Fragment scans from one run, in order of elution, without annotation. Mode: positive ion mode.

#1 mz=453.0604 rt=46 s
98.974,252; 132.100,300; 143.120,235; 146.060,339; 147.066,128; 167.097,130; 185.989,206; 192.047,130; 203.997,563; 213.001,140; 221.015,155; 222.008,424; 223.010,156; 225.097,192; 230.044,268; 240.017,133; 244.077,209; 246.007,205; 246.039,258; 247.144,144; 264.019,274; 277.021,146; 330.214,176; 333.020,357; 334.019,132; 351.028,999; 352.032,185; 369.037,242

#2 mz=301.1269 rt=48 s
84.081,140; 93.048,93; 101.077,98; 102.093,188; 105.036,98; 106.073,113; 116.071,188; 124.007,108; 127.049,159; 130.062,131; 151.045,121; 156.045,136; 159.115,142; 187.109,188; 190.067,94; 192.052,107; 192.953,103; 197.131,140; 200.101,115; 204.004,126; 215.113,127; 219.971,154; 227.108,132; 237.979,94; 248.945,125; 263.896,112; 298.151,100; 301.125,999

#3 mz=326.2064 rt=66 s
109.032,158; 110.036,160; 115.052,154; 116.073,337; 123.055,167; 151.089,183; 152.094,204; 163.087,154; 163.121,154; 173.992,158; 177.065,156; 178.098,156; 195.085,160; 209.071,229; 209.998,156; 210.018,167; 212.005,154; 213.123,999; 214.088,158; 227.141,209; 228.158,154; 251.143,174; 267.977,284; 268.919,160; 281.980,154; 300.373,165; 312.107,199; 323.883,160

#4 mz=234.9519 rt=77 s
85.009,113; 89.042,163; 95.062,121; 97.074,121; 110.072,367; 121.028,176; 122.072,202; 133.098,129; 134.941,206; 137.074,126; 146.059,153; 147.044,118; 148.978,129; 156.973,186; 159.978,121; 160.075,123; 168.924,176; 173.075,115; 176.006,111; 181.071,124; 188.069,118; 189.988,113; 198.930,471; 200.930,181; 208.065,163; 216.939,183; 224.953,113; 234.953,999

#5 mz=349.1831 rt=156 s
91.055,175; 98.060,94; 120.081,162; 129.103,106; 135.124,113; 142.024,104; 146.061,156; 154.070,101; 154.161,130; 158.997,90; 163.001,94; 170.084,94; 180.980,88; 187.142,94; 189.044,88; 193.066,154; 206.109,107; 212.135,91; 222.129,90; 241.048,129; 243.120,97; 247.107,111; 252.094,97; 255.048,104; 290.041,93; 291.163,88; 347.262,105; 349.182,999

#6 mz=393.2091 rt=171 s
104.074,144; 107.052,205; 116.073,176; 120.083,255; 121.063,148; 129.102,154; 130.086,161; 131.094,144; 136.038,157; 136.078,334; 169.133,168; 205.016,195; 206.118,354; 209.106,159; 210.128,144; 216.091,377; 220.110,147; 225.071,192; 239.103,150; 279.133,212; 285.109,203; 300.109,377; 308.158,151; 315.081,144; 321.070,388; 339.092,188; 357.094,244; 393.211,999

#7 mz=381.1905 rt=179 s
109.100,349; 120.080,999; 133.098,249; 137.055,346; 147.044,297; 147.071,279; 153.068,234; 162.055,237; 171.114,289; 187.075,309; 197.132,262; 201.064,334; 204.082,259; 207.059,301; 215.142,284; 216.120,237; 220.110,359; 225.160,419; 237.085,252; 243.174,339; 253.156,214; 271.133,329; 271.166,244; 290.175,269; 294.084,376; 295.102,222; 299.166,294; 331.219,247

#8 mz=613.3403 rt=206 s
86.096,147; 86.965,132; 120.082,152; 133.099,120; 155.089,97; 157.135,107; 195.082,101; 203.108,110; 206.104,228; 207.107,125; 211.147,130; 215.141,177; 229.117,111; 229.157,160; 240.096,109; 263.138,97; 279.138,168; 284.197,105; 301.173,115; 320.187,104; 330.170,117; 381.814,98; 397.187,105; 404.205,103; 429.142,116; 447.209,111; 611.305,128; 613.342,999

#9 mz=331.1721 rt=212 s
88.039,32; 107.084,31; 116.075,45; 123.083,30; 130.049,72; 134.102,35; 135.082,52; 136.112,37; 153.016,52; 154.036,32; 160.069,37; 163.036,40; 188.033,36; 209.055,39; 219.041,32; 225.042,33; 228.061,30; 234.151,30; 235.061,32; 243.065,32; 259.152,999; 260.156,146; 262.041,37; 273.164,43; 312.250,40; 315.143,35; 321.012,32; 331.171,587

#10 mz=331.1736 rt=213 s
93.069,86; 103.055,104; 131.088,100; 143.084,141; 144.079,97; 167.071,126; 182.060,77; 182.106,96; 183.124,90; 197.130,83; 209.042,93; 211.146,89; 213.048,79; 225.164,92; 231.176,82; 241.194,121; 242.101,86; 245.070,79; 251.182,86; 259.153,999; 260.154,163; 263.083,79; 263.105,79; 269.188,165; 271.115,80; 273.166,106; 329.190,82; 331.173,852

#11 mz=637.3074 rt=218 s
116.072,635; 120.081,418; 147.078,141; 152.069,163; 169.134,128; 187.143,376; 211.145,119; 215.141,221; 229.155,378; 234.091,161; 236.110,165; 257.149,184; 258.151,182; 263.139,999; 264.143,118; 265.159,129; 301.185,125; 313.175,330; 329.171,733; 330.180,162; 331.079,259; 331.180,140; 339.155,139; 341.168,125; 356.191,128; 357.166,510; 375.182,118; 504.230,139

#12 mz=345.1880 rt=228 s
91.055,14; 116.071,14; 120.081,34; 130.065,15; 136.007,22; 146.058,21; 153.058,15; 154.023,13; 165.052,14; 170.068,16; 172.029,39; 177.070,16; 190.038,35; 207.098,21; 208.050,28; 213.096,16; 215.126,25; 225.114,14; 250.134,14; 267.098,17; 273.168,999; 274.171,119; 275.174,23; 283.116,16; 309.093,14; 313.130,18; 328.164,14; 345.188,546

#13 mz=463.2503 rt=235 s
110.041,63; 110.070,153; 130.089,71; 133.034,140; 146.057,79; 147.044,74; 151.083,87; 192.104,149; 207.034,62; 250.068,63; 261.164,66; 263.102,65; 271.136,84; 276.061,67; 285.116,64; 307.142,71; 328.138,98; 329.142,79; 369.134,71; 385.221,67; 391.230,889; 392.234,366; 402.277,73; 441.159,64; 443.212,67; 450.176,149; 461.259,73; 463.251,999

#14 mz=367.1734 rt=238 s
109.101,212; 112.112,342; 131.090,162; 147.043,192; 158.119,192; 172.075,218; 188.036,224; 197.126,206; 225.083,190; 225.196,196; 235.081,419; 242.074,160; 246.252,170; 262.063,196; 268.062,188; 276.039,284; 277.053,214; 279.073,228; 287.037,224; 298.110,228; 308.067,222; 311.088,180; 319.060,276; 323.090,264; 345.128,164; 351.087,214; 365.186,172; 367.174,999

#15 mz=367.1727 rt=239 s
79.054,482; 105.070,454; 108.079,432; 109.063,522; 119.089,432; 129.033,449; 140.086,539; 145.102,999; 147.046,675; 159.115,568; 177.070,432; 197.095,426; 197.132,494; 205.072,534; 210.063,449; 225.108,562; 228.068,500; 242.088,449; 245.118,460; 254.132,426; 269.101,681; 287.093,432; 290.055,596; 293.086,443; 304.034,596; 359.124,858; 365.192,539; 367.167,846

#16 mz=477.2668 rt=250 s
107.048,31; 166.057,31; 190.072,38; 211.065,59; 229.078,60; 237.079,35; 247.083,73; 251.091,33; 254.128,41; 263.134,55; 287.118,30; 333.173,83; 333.214,34; 347.204,44; 351.185,117; 352.184,44; 369.191,102; 370.197,54; 381.219,30; 387.069,44; 387.202,43; 405.246,899; 406.248,233; 407.251,71; 433.155,64; 452.170,34; 475.254,31; 477.268,999

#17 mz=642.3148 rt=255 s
93.070,30; 127.074,30; 131.049,28; 147.050,26; 164.137,26; 165.060,25; 173.087,27; 177.053,32; 180.076,26; 181.047,34; 225.078,26; 226.078,27; 233.078,32; 264.141,24; 299.200,34; 325.112,24; 378.087,33; 412.122,26; 436.217,29; 473.181,26; 478.239,32; 547.388,59; 563.265,26; 565.398,35; 597.355,24; 640.248,26; 640.395,26; 642.314,999

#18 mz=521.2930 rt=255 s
107.053,29; 107.089,34; 120.082,36; 137.061,31; 163.087,32; 188.036,35; 189.054,29; 223.152,31; 247.146,36; 263.140,32; 265.155,41; 301.068,38; 333.683,33; 343.192,38; 357.236,30; 378.157,31; 407.111,34; 421.168,37; 449.273,553; 450.279,146; 451.274,37; 453.178,34; 454.194,36; 456.307,30; 463.282,42; 519.287,37; 519.338,38; 521.294,999

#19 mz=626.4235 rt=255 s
120.083,303; 121.030,189; 157.136,229; 183.150,273; 185.131,787; 207.113,252; 216.134,740; 217.048,198; 227.173,399; 279.142,303; 289.108,196; 298.211,836; 301.155,194; 311.213,210; 329.221,336; 339.204,189; 383.305,222; 395.243,236; 400.256,360; 442.294,315; 466.675,285; 513.333,376; 521.202,278; 541.013,245; 608.404,236; 623.033,787; 624.028,486; 626.421,999

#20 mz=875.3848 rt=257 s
110.075,21; 116.093,20; 155.086,20; 165.057,21; 177.055,22; 191.071,27; 250.140,22; 287.141,28; 342.110,31; 345.180,21; 368.182,27; 374.458,20; 400.732,24; 415.340,21; 418.266,20; 446.151,23; 487.240,24; 520.266,20; 573.171,21; 605.643,22; 609.233,21; 778.015,22; 783.147,21; 809.489,21; 835.354,26; 872.387,21; 873.372,70; 875.383,999

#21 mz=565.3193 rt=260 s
116.072,80; 120.083,82; 131.045,64; 137.060,122; 147.047,67; 159.114,82; 177.052,124; 211.155,68; 219.063,69; 251.129,124; 259.109,143; 259.165,163; 354.239,63; 363.249,73; 379.230,65; 403.163,68; 419.128,76; 443.664,64; 470.288,529; 470.352,68; 471.290,119; 493.294,537; 494.299,142; 509.193,69; 525.317,63; 551.271,69; 563.356,260; 565.318,999

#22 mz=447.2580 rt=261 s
119.086,37; 121.099,31; 124.076,40; 130.089,35; 136.059,30; 137.046,42; 149.097,29; 151.111,29; 157.062,29; 159.114,44; 161.131,31; 173.135,42; 177.056,28; 193.049,28; 199.148,56; 205.128,27; 207.127,31; 223.132,44; 264.077,30; 287.199,28; 351.183,40; 369.188,30; 375.235,999; 376.238,186; 388.239,32; 395.288,33; 445.251,44; 447.258,761

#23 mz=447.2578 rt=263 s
107.083,29; 114.091,25; 130.057,24; 137.045,74; 140.110,32; 145.028,21; 145.104,28; 152.107,24; 158.086,22; 177.054,39; 204.094,26; 206.118,24; 217.074,27; 249.168,20; 271.207,31; 277.108,22; 292.158,22; 317.191,20; 349.147,23; 351.183,29; 351.218,22; 369.200,22; 375.235,999; 376.238,183; 377.242,50; 443.203,22; 445.261,25; 447.256,985

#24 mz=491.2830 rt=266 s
120.082,26; 159.081,27; 165.052,26; 165.094,26; 196.091,23; 206.124,24; 222.111,38; 229.076,27; 255.167,27; 257.189,36; 315.167,25; 329.098,29; 331.154,25; 333.174,29; 350.163,24; 351.183,43; 361.216,30; 365.167,25; 369.189,59; 372.085,24; 388.208,29; 419.261,999; 420.264,154; 421.268,36; 451.165,27; 460.196,29; 489.316,47; 491.282,856

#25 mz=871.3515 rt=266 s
73.026,48; 80.102,40; 84.080,40; 85.075,41; 177.055,66; 209.079,64; 251.163,56; 326.101,50; 336.161,41; 367.201,56; 397.126,97; 400.153,46; 443.120,51; 445.255,46; 465.194,40; 468.140,40; 473.134,41; 565.689,40; 608.410,41; 625.137,39; 654.192,39; 695.825,58; 733.282,41; 771.209,44; 868.392,39; 868.468,50; 869.347,58; 871.351,999

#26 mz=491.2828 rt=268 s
91.054,31; 105.069,29; 129.103,27; 131.083,29; 165.058,33; 179.039,30; 196.065,28; 199.147,28; 245.155,40; 253.046,29; 257.098,37; 277.095,27; 285.126,28; 287.163,35; 312.198,28; 333.174,46; 351.186,65; 361.223,39; 367.179,37; 369.195,49; 419.262,822; 420.267,164; 421.266,42; 433.280,62; 434.290,39; 447.272,57; 448.271,43; 491.283,999

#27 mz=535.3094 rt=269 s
105.073,40; 116.073,36; 120.082,38; 128.069,36; 137.058,27; 142.936,29; 149.058,31; 151.076,40; 159.117,27; 177.056,37; 215.132,29; 246.093,29; 289.154,27; 330.167,29; 437.275,27; 441.292,28; 448.239,28; 463.287,593; 463.347,41; 464.293,175; 464.362,29; 465.288,41; 477.265,28; 479.345,55; 518.282,30; 533.226,30; 533.351,66; 535.309,999

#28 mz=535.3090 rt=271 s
98.062,37; 121.063,29; 137.060,35; 142.939,64; 145.031,38; 177.054,55; 235.137,39; 255.109,39; 291.157,32; 382.048,27; 412.257,37; 413.123,31; 445.232,47; 446.227,28; 463.238,45; 463.289,510; 464.291,179; 465.250,33; 477.299,63; 479.348,56; 480.355,53; 481.248,51; 496.224,27; 532.212,34; 533.202,51; 533.319,44; 533.376,72; 535.309,999

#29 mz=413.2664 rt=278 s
93.067,205; 109.031,100; 119.046,159; 120.080,120; 141.093,108; 145.104,235; 148.123,112; 149.134,105; 151.112,99; 169.130,103; 172.111,147; 203.073,109; 204.088,105; 212.089,109; 244.182,100; 255.198,164; 256.178,111; 333.202,113; 334.279,119; 336.237,111; 347.162,107; 353.177,101; 355.260,107; 380.315,141; 396.282,116; 411.194,137; 411.236,199; 413.265,999

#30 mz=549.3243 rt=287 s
72.081,20; 116.069,28; 135.041,25; 142.091,21; 150.089,27; 161.059,20; 177.056,69; 178.053,25; 199.151,22; 212.254,19; 257.170,23; 311.187,21; 331.067,20; 370.135,20; 432.170,21; 435.358,20; 443.205,23; 457.092,24; 459.277,22; 477.302,477; 478.306,91; 479.308,26; 480.330,27; 491.328,24; 529.357,44; 546.344,22; 547.357,134; 549.324,999

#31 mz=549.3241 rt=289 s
136.064,37; 145.102,43; 157.105,49; 177.060,55; 212.106,48; 261.187,39; 289.067,47; 356.262,44; 369.194,43; 407.160,58; 421.149,40; 423.400,37; 427.191,120; 431.272,52; 444.329,39; 445.204,88; 448.265,40; 455.326,39; 463.217,47; 477.304,213; 478.309,107; 481.220,46; 491.320,99; 529.311,44; 531.326,39; 532.362,37; 547.357,179; 549.325,999

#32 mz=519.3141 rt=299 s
130.065,8; 132.079,9; 158.083,12; 169.075,13; 169.133,12; 171.093,13; 197.119,17; 199.088,13; 200.143,18; 215.120,15; 227.155,26; 279.169,11; 284.175,11; 328.203,27; 331.212,9; 346.179,8; 356.200,11; 385.218,9; 389.251,30; 429.285,9; 447.294,801; 448.296,206; 449.298,47; 450.297,12; 517.342,10; 519.314,999

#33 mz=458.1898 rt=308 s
135.116,71; 147.116,55; 150.097,71; 170.138,57; 175.112,73; 185.135,78; 186.095,52; 196.082,75; 199.113,64; 215.150,56; 237.158,74; 243.096,53; 271.122,68; 273.101,82; 275.091,63; 285.131,57; 307.157,52; 317.179,374; 318.180,135; 325.886,53; 335.191,999; 336.196,324; 353.199,632; 353.270,56; 354.205,140; 355.250,54; 455.219,50; 456.296,58

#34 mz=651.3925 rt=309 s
177.054,76; 247.089,49; 259.170,42; 277.157,39; 301.153,38; 317.208,48; 319.219,44; 335.222,43; 337.235,422; 338.240,39; 367.261,40; 425.661,38; 469.263,74; 474.247,38; 487.272,114; 488.275,49; 493.200,40; 494.200,40; 551.221,39; 567.229,80; 579.375,201; 580.376,103; 581.366,38; 585.232,40; 586.245,49; 648.396,47; 649.400,50; 651.394,999

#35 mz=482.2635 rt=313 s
116.073,51; 132.081,49; 157.099,46; 158.095,182; 160.077,61; 160.114,46; 169.131,46; 173.133,47; 176.108,223; 188.145,76; 229.088,42; 245.165,57; 269.106,44; 271.179,57; 289.189,112; 317.179,461; 318.186,68; 335.190,999; 336.194,246; 337.197,87; 338.197,46; 351.181,44; 353.200,481; 354.202,143; 371.253,45; 443.244,49; 445.222,64; 463.239,82

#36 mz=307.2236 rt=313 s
105.069,213; 141.056,106; 142.045,117; 145.104,103; 181.097,111; 185.135,108; 186.086,110; 189.087,146; 194.089,109; 195.098,133; 196.099,302; 197.094,100; 199.109,97; 200.108,102; 202.094,120; 204.110,152; 205.108,303; 209.119,97; 214.113,446; 215.121,109; 217.117,98; 218.128,100; 223.117,999; 224.121,169; 232.121,257; 233.122,120; 241.128,168; 307.222,89

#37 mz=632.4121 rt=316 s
147.119,45; 159.114,30; 161.135,36; 213.163,40; 227.143,27; 227.180,35; 245.152,44; 247.170,33; 319.245,36; 337.252,45; 355.264,999; 356.267,228; 357.272,44; 373.274,261; 374.279,58; 410.260,35; 410.761,30; 411.224,28; 428.269,35; 429.232,95; 431.277,166; 432.280,64; 447.242,358; 448.244,78; 465.252,471; 466.257,139; 467.256,30; 483.262,149

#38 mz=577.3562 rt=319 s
116.072,16; 120.081,10; 137.060,7; 142.938,16; 153.109,6; 169.131,8; 176.107,10; 188.145,7; 263.141,8; 280.103,7; 289.193,26; 290.196,10; 301.101,7; 317.189,15; 345.182,8; 355.265,9; 389.246,6; 429.284,6; 443.258,8; 455.307,11; 465.248,7; 505.335,430; 506.339,98; 507.341,32; 508.355,7; 575.253,6; 575.300,11; 577.356,999

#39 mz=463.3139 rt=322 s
98.097,125; 120.077,140; 135.117,118; 145.101,223; 148.072,122; 151.077,216; 168.147,123; 180.094,123; 185.132,145; 187.150,132; 234.894,125; 235.140,149; 239.145,122; 239.182,123; 246.162,123; 301.205,192; 329.885,268; 337.213,157; 339.391,133; 355.266,143; 364.345,127; 383.125,170; 403.221,142; 411.215,186; 421.300,149; 460.286,241; 461.286,235; 463.314,999

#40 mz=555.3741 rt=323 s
53.010,162; 59.056,216; 85.027,162; 95.085,166; 103.076,401; 117.095,160; 131.071,907; 149.056,160; 149.092,174; 196.064,153; 275.071,157; 277.090,462; 341.187,252; 354.093,170; 355.263,214; 367.184,254; 391.776,176; 407.324,155; 427.340,170; 430.222,160; 448.242,172; 454.291,170; 455.313,999; 456.319,472; 457.320,298; 465.248,206; 513.353,508; 514.364,176

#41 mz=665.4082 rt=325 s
105.073,27; 136.127,27; 233.123,27; 235.177,29; 277.215,47; 278.230,31; 293.229,39; 295.268,27; 333.174,31; 335.229,35; 337.168,34; 355.261,39; 356.265,28; 376.658,27; 453.274,37; 456.901,31; 459.885,28; 465.252,44; 471.279,52; 489.306,51; 551.230,30; 559.705,28; 593.386,165; 594.390,76; 595.381,41; 607.413,36; 622.019,28; 665.408,999

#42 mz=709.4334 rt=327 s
123.083,45; 146.064,45; 211.103,47; 243.208,43; 263.134,70; 279.226,60; 355.258,57; 366.237,53; 374.089,44; 412.238,70; 419.788,49; 423.376,49; 424.043,45; 436.745,46; 441.256,45; 450.279,42; 464.500,46; 469.552,43; 523.104,51; 571.820,42; 573.566,43; 578.494,43; 584.751,49; 604.773,46; 637.415,123; 638.402,76; 645.313,43; 709.434,999

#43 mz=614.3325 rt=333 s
95.086,14; 109.099,13; 134.062,15; 144.044,14; 145.100,15; 147.117,15; 162.055,999; 163.058,113; 163.147,13; 164.033,29; 185.129,25; 201.165,15; 206.045,180; 207.052,14; 213.165,17; 224.057,69; 225.058,23; 227.184,16; 245.155,36; 247.170,20; 254.202,13; 259.171,16; 261.189,19; 337.255,16; 355.264,187; 356.269,41; 357.269,16; 383.806,13

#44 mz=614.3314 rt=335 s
131.086,58; 133.105,34; 136.881,34; 147.116,46; 162.055,999; 163.057,102; 166.111,35; 189.131,48; 194.131,43; 197.156,35; 197.844,35; 206.044,165; 211.132,34; 213.166,37; 215.178,34; 223.130,55; 224.055,82; 234.945,36; 345.103,36; 353.253,40; 355.263,241; 356.268,56; 457.818,49; 459.181,38; 480.301,42; 495.529,35; 567.190,35; 571.244,37

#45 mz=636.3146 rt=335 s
85.088,94; 132.107,79; 147.115,144; 150.104,75; 161.064,89; 161.134,115; 171.117,86; 205.129,73; 210.128,74; 246.038,999; 247.042,101; 284.103,78; 302.143,75; 322.721,82; 345.183,74; 350.165,73; 352.263,74; 398.315,74; 424.251,74; 435.269,83; 439.028,74; 445.297,75; 485.017,76; 525.291,78; 563.378,501; 564.379,397; 591.300,77; 636.316,564

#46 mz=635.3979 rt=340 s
246.037,64; 247.042,6; 323.092,6; 337.235,7; 385.218,5; 443.271,5; 505.341,6; 563.376,273; 564.380,84; 565.384,18; 630.162,6; 635.397,999

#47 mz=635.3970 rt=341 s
244.064,6; 246.039,26; 247.040,6; 313.195,10; 385.231,8; 389.253,6; 413.264,16; 487.311,6; 497.281,6; 505.329,6; 506.338,6; 563.377,265; 564.379,84; 565.379,23; 625.581,6; 633.322,8; 633.416,5; 635.397,999

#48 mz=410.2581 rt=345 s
95.084,523; 105.072,495; 107.050,595; 109.100,504; 121.098,623; 133.102,638; 145.103,999; 147.118,509; 157.099,704; 159.116,504; 161.131,523; 173.132,795; 185.137,476; 189.159,571; 199.145,614; 209.133,476; 215.181,590; 227.183,500; 245.046,585; 253.203,471; 254.198,538; 309.258,785; 315.120,528; 337.260,814; 346.166,476; 355.263,970; 392.253,828; 392.748,509

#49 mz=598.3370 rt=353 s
118.065,18; 119.086,27; 128.050,47; 146.061,999; 147.063,152; 159.115,23; 162.056,71; 163.060,22; 185.132,23; 190.050,263; 191.055,35; 199.150,22; 208.061,114; 209.066,25; 209.133,21; 211.148,18; 227.145,32; 227.181,22; 245.154,25; 247.170,18; 254.203,25; 259.170,20; 273.185,21; 337.251,38; 338.253,22; 355.263,392; 356.264,151; 357.269,21

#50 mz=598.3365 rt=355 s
91.057,53; 93.073,54; 133.100,51; 142.945,58; 146.060,999; 147.066,91; 157.097,60; 161.132,69; 162.055,278; 173.134,54; 187.148,95; 190.050,588; 191.051,61; 199.154,65; 208.061,219; 213.106,49; 249.181,52; 250.057,52; 259.165,67; 355.265,340; 355.312,61; 356.266,212; 362.242,55; 368.161,62; 425.306,49; 437.272,61; 443.070,53; 563.450,51

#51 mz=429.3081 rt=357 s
84.080,92; 95.086,139; 107.086,131; 109.101,98; 111.078,86; 114.088,134; 119.087,83; 141.059,79; 147.118,101; 159.120,117; 171.000,81; 175.147,93; 191.063,78; 199.112,85; 201.036,99; 203.152,78; 226.099,87; 235.150,93; 243.905,83; 253.191,97; 271.115,91; 273.218,79; 283.235,97; 332.305,78; 357.280,98; 381.182,114; 424.452,95; 429.307,999

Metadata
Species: Mus musculus
Instrument: maXis
Treatment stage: Pre-treatment
Method: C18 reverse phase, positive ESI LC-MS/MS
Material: feces
Treatment: pHMO in drinking water
Time: d1 before treatment
Keywords: Metabolomics
Accession: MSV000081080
